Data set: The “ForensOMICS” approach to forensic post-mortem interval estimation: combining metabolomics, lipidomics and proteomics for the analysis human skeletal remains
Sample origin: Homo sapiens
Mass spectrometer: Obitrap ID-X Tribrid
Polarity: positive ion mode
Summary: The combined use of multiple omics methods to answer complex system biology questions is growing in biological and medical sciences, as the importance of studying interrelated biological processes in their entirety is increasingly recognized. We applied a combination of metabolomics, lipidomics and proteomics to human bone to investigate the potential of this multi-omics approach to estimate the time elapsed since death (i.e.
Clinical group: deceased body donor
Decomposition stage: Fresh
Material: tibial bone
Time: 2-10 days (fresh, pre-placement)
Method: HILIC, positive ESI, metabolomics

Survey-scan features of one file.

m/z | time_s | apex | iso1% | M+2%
321.1297 | 219 | 4.2e4 | - | -
862.5508 | 219 | 4.2e4 | - | -
457.3489 | 219 | 4.1e4 | - | -
524.3704 | 220 | 1.4e5 | 27 | -
475.3242 | 220 | 1.1e5 | 27 | -
290.1101 | 220 | 9.4e4 | - | -
511.8230 | 220 | 6.9e4 | - | -
716.4523 | 220 | 4.8e4 | 94 | -
513.8159 | 220 | 2.9e5 | 16 | -
393.2090 | 220 | 2.7e5 | - | -
305.1559 | 220 | 2.4e5 | 18 | -
261.1299 | 220 | 1.9e5 | - | -
167.0785 | 220 | 1.5e5 | - | -
525.2864 | 220 | 1.4e5 | - | -
453.2087 | 220 | 1.3e5 | - | -
708.4604 | 220 | 1.1e5 | 51 | -
365.1567 | 220 | 1.0e5 | - | -
173.4600 | 220 | 9.9e4 | - | -
497.2346 | 220 | 9.3e4 | - | -
322.1362 | 220 | 9.0e4 | - | -
177.9665 | 220 | 9.0e4 | - | -
443.3347 | 220 | 8.7e4 | - | -
686.4471 | 220 | 8.6e4 | 73 | -
664.4347 | 220 | 8.5e4 | - | -
188.1275 | 220 | 7.6e4 | - | -
953.6707 | 220 | 6.8e4 | 57 | -
738.4650 | 220 | 6.8e4 | 53 | -
628.4041 | 220 | 6.6e4 | - | -
620.4083 | 220 | 5.9e4 | 89 | -
357.2237 | 220 | 5.6e4 | - | -
865.6193 | 220 | 5.5e4 | - | -
657.3647 | 220 | 5.5e4 | - | -
576.3823 | 220 | 5.4e4 | - | -
606.3914 | 220 | 5.4e4 | - | -
642.9233 | 220 | 5.3e4 | - | -
760.4765 | 220 | 5.2e4 | 88 | -
482.2640 | 220 | 4.9e4 | - | -
307.1367 | 220 | 4.8e4 | - | -
702.4302 | 220 | 4.7e4 | - | -
598.3952 | 220 | 4.6e4 | 94 | -
429.3177 | 220 | 4.3e4 | - | -
191.9933 | 220 | 4.2e4 | - | -
819.0267 | 220 | 4.2e4 | - | -
701.3907 | 220 | 4.1e4 | - | -
300.1543 | 221 | 7.4e4 | - | -
237.9986 | 221 | 5.4e4 | - | -
217.1539 | 222 | 8.6e4 | - | -
205.9613 | 222 | 5.9e4 | - | -
122.0708 | 222 | 4.5e4 | - | -
116.0701 | 223 | 1.8e5 | - | -
480.3436 | 223 | 1.1e5 | 26 | -
206.1743 | 223 | 8.1e4 | - | -
252.0946 | 223 | 5.7e4 | - | -
244.1283 | 223 | 5.2e4 | - | -
141.0653 | 224 | 1.6e5 | - | -
308.1208 | 224 | 6.2e4 | - | -
114.1021 | 225 | 1.1e5 | - | -
286.1388 | 225 | 5.4e4 | - | -
613.0935 | 225 | 4.3e4 | - | -
173.4625 | 226 | 7.0e4 | - | -
522.3540 | 227 | 1.4e5 | 31 | -
672.4077 | 227 | 8.1e4 | 55 | -
135.0912 | 227 | 7.9e4 | - | -
650.3940 | 227 | 7.2e4 | - | -
814.0720 | 227 | 3.1e5 | - | -
548.3915 | 227 | 2.8e5 | - | -
577.7422 | 227 | 2.3e5 | 102 | -
533.7160 | 227 | 1.5e5 | 121 | -
696.4353 | 227 | 1.4e5 | - | -
491.8744 | 227 | 1.4e5 | - | -
567.3597 | 227 | 1.4e5 | - | -
682.9966 | 227 | 1.4e5 | - | -
756.5316 | 227 | 1.4e5 | - | -
539.3820 | 227 | 1.3e5 | - | -
549.0601 | 227 | 1.3e5 | - | -
832.6321 | 227 | 1.2e5 | - | -
843.5800 | 227 | 1.2e5 | - | -
583.0739 | 227 | 1.1e5 | - | -
533.3389 | 227 | 1.1e5 | 61 | -
568.7326 | 227 | 1.0e5 | - | -
508.4555 | 227 | 1.0e5 | - | -
394.3517 | 227 | 9.5e4 | - | -
477.3086 | 227 | 9.1e4 | - | -
514.3887 | 227 | 8.9e4 | - | -
572.9312 | 227 | 8.5e4 | - | -
628.3810 | 227 | 8.5e4 | 51 | -
597.7490 | 227 | 7.5e4 | - | -
673.4099 | 227 | 7.4e4 | - | -
642.1092 | 227 | 6.3e4 | - | -
445.7884 | 227 | 6.1e4 | - | -
965.7145 | 227 | 5.9e4 | - | -
837.0871 | 227 | 5.9e4 | - | -
467.8018 | 227 | 5.8e4 | - | -
694.9215 | 227 | 5.8e4 | - | -
528.9055 | 227 | 5.7e4 | - | -
578.7449 | 227 | 5.6e4 | - | -
789.6102 | 227 | 5.6e4 | - | -
716.9348 | 227 | 5.4e4 | - | -
439.3813 | 227 | 5.2e4 | - | -
582.3688 | 227 | 5.1e4 | - | -
279.1055 | 227 | 5.0e4 | - | -
173.0778 | 227 | 4.6e4 | - | -
350.3256 | 227 | 4.5e4 | - | -
469.8617 | 227 | 4.5e4 | - | -
537.5336 | 227 | 4.4e4 | - | -
430.2633 | 227 | 4.4e4 | - | -
363.1623 | 227 | 4.3e4 | - | -
835.5831 | 230 | 2.9e5 | 73 | -
748.5343 | 230 | 2.7e5 | - | -
904.6898 | 230 | 2.5e5 | - | -
731.4562 | 230 | 2.4e5 | - | -
860.6635 | 230 | 2.3e5 | 47 | 13
621.3908 | 230 | 2.3e5 | 75 | -
166.0969 | 230 | 2.2e5 | - | -
778.0435 | 230 | 2.2e5 | 74 | -
857.5961 | 230 | 2.2e5 | 96 | -
513.8871 | 230 | 2.2e5 | - | -
799.5542 | 230 | 2.1e5 | 67 | -
599.3777 | 230 | 2.1e5 | - | -
690.4927 | 230 | 2.0e5 | - | -
687.4299 | 230 | 1.9e5 | 36 | -
327.2002 | 230 | 1.9e5 | - | -
592.4176 | 230 | 1.8e5 | - | -
753.4689 | 230 | 1.8e5 | - | -
553.7234 | 230 | 1.7e5 | - | -
880.1103 | 230 | 1.6e5 | - | -
652.4092 | 230 | 1.6e5 | - | -
552.6840 | 230 | 1.5e5 | 64 | -
728.5860 | 230 | 1.5e5 | 46 | -
602.4408 | 230 | 1.5e5 | - | -
775.4818 | 230 | 1.4e5 | 68 | -
511.3258 | 230 | 1.4e5 | - | -
369.2491 | 230 | 1.4e5 | - | -
482.4038 | 230 | 1.4e5 | - | -
580.4279 | 230 | 1.4e5 | - | -
622.1024 | 230 | 1.3e5 | - | -
821.5676 | 230 | 1.3e5 | - | -
817.6413 | 230 | 1.3e5 | - | -
640.5337 | 230 | 1.2e5 | - | -
469.3595 | 230 | 1.2e5 | - | -
616.9577 | 230 | 1.2e5 | - | -
433.2826 | 230 | 1.2e5 | - | -
570.4556 | 230 | 1.2e5 | - | -
607.7618 | 230 | 1.1e5 | 58 | -
614.4816 | 230 | 1.0e5 | - | -
841.5199 | 230 | 1.0e5 | - | -
555.8537 | 230 | 9.9e4 | - | -
371.2269 | 230 | 9.9e4 | - | -
524.4502 | 230 | 9.9e4 | - | -
389.2569 | 230 | 9.5e4 | - | -
923.6355 | 230 | 9.2e4 | 53 | -
534.3863 | 230 | 9.1e4 | - | -
797.9971 | 230 | 9.0e4 | - | -
594.9446 | 230 | 8.8e4 | - | -
716.4336 | 230 | 8.7e4 | - | -
760.4598 | 230 | 8.7e4 | - | -
844.0818 | 230 | 8.5e4 | 63 | -
722.5075 | 230 | 8.3e4 | - | -
452.3934 | 230 | 8.3e4 | - | -
332.3300 | 230 | 8.0e4 | - | -
577.8661 | 230 | 7.8e4 | - | -
612.7584 | 230 | 7.8e4 | - | -
793.0620 | 230 | 7.2e4 | - | -
710.4460 | 230 | 7.2e4 | - | -
848.5124 | 230 | 7.1e4 | - | -
186.1230 | 230 | 7.0e4 | - | -
597.0448 | 230 | 6.8e4 | - | -
609.3851 | 230 | 6.7e4 | - | -
820.0094 | 230 | 6.7e4 | - | -
519.0406 | 230 | 6.4e4 | 47 | -
866.0957 | 230 | 6.4e4 | - | -
708.5093 | 230 | 6.3e4 | - | -
508.9925 | 230 | 6.1e4 | - | -
945.6486 | 230 | 5.9e4 | - | -
518.3155 | 230 | 5.8e4 | - | -
583.7422 | 230 | 5.8e4 | - | -
626.0606 | 230 | 5.5e4 | - | -
242.1126 | 230 | 5.5e4 | - | -
641.7755 | 230 | 5.4e4 | - | -
694.4196 | 230 | 5.4e4 | - | -
401.7626 | 230 | 5.2e4 | - | -
513.3189 | 230 | 5.1e4 | - | -
558.9158 | 230 | 5.0e4 | - | -
602.9422 | 230 | 4.9e4 | - | -
738.4464 | 230 | 4.9e4 | - | -
701.5579 | 230 | 4.9e4 | - | -
863.5343 | 230 | 4.9e4 | - | -
600.4305 | 230 | 4.8e4 | - | -
627.4343 | 230 | 4.8e4 | - | -
888.1085 | 230 | 4.7e4 | - | -
464.6326 | 230 | 4.6e4 | - | -
277.1899 | 230 | 4.6e4 | - | -
842.0225 | 230 | 4.6e4 | - | -
474.2895 | 230 | 4.5e4 | - | -
240.1513 | 230 | 4.3e4 | - | -
994.7495 | 230 | 4.3e4 | - | -
700.4246 | 230 | 4.2e4 | - | -
950.7228 | 230 | 4.1e4 | - | -
177.1120 | 230 | 4.0e4 | - | -
215.1746 | 230 | 5.7e4 | - | -
